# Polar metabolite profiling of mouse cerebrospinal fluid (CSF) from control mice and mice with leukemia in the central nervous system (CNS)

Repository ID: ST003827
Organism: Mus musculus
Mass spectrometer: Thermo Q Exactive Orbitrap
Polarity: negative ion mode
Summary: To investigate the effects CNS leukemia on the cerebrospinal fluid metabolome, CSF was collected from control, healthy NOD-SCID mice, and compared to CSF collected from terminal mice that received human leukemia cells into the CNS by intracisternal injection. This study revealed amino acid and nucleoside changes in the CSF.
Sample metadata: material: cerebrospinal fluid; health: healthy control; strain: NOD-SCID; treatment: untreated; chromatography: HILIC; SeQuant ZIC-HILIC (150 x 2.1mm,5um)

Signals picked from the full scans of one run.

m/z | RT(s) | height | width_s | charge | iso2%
82.975 | 1058 | 5.9e5 | 8 | - | -
701.752 | 1058 | 4.1e5 | 16 | - | -
564.798 | 1059 | 4.4e5 | 14 | - | -
356.375 | 1059 | 4.3e5 | 18 | - | -
628.773 | 1060 | 4.5e6 | 17 | - | -
668.765 | 1060 | 1.0e6 | 17 | 1 | 28
227.966 | 1060 | 8.6e5 | 16 | - | -
880.696 | 1060 | 5.9e5 | 11 | - | -
524.805 | 1060 | 5.2e5 | 19 | - | -
681.757 | 1060 | 4.7e5 | 15 | 1 | -
924.685 | 1060 | 4.1e5 | 14 | - | -
648.769 | 1061 | 4.9e5 | 14 | - | -
562.800 | 1061 | 3.8e6 | 19 | - | -
284.898 | 1061 | 1.6e6 | 22 | - | -
363.860 | 1061 | 1.1e6 | 16 | - | -
500.825 | 1061 | 9.9e5 | 17 | - | -
644.747 | 1061 | 8.8e5 | 18 | - | -
162.953 | 1061 | 8.3e5 | 13 | - | -
856.679 | 1061 | 6.9e5 | 18 | - | -
409.357 | 1061 | 6.1e5 | 19 | - | -
376.869 | 1061 | 5.8e5 | 12 | - | -
457.839 | 1061 | 5.3e5 | 16 | - | -
523.810 | 1061 | 3.8e5 | 17 | - | -
226.018 | 1063 | 3.9e6 | 110 | - | -
129.019 | 1063 | 1.6e6 | 6 | - | -
288.896 | 1063 | 8.0e5 | 17 | - | -
383.857 | 1063 | 7.9e5 | 14 | 1 | -
418.841 | 1063 | 7.4e5 | 20 | - | -
180.932 | 1063 | 6.0e5 | 26 | - | -
629.776 | 1063 | 4.7e5 | 14 | - | -
750.714 | 1063 | 4.6e5 | 19 | - | -
754.736 | 1063 | 4.2e5 | 11 | - | -
245.909 | 1064 | 4.4e5 | 20 | - | -
538.780 | 1064 | 1.2e6 | 18 | 1 | -
325.957 | 1064 | 4.8e5 | 24 | - | -
232.925 | 1064 | 3.8e5 | 8 | - | -
182.931 | 1066 | 3.9e6 | 27 | - | -
138.942 | 1066 | 3.8e6 | 8 | - | -
432.817 | 1066 | 2.0e6 | 19 | - | -
472.809 | 1066 | 1.4e6 | 19 | - | -
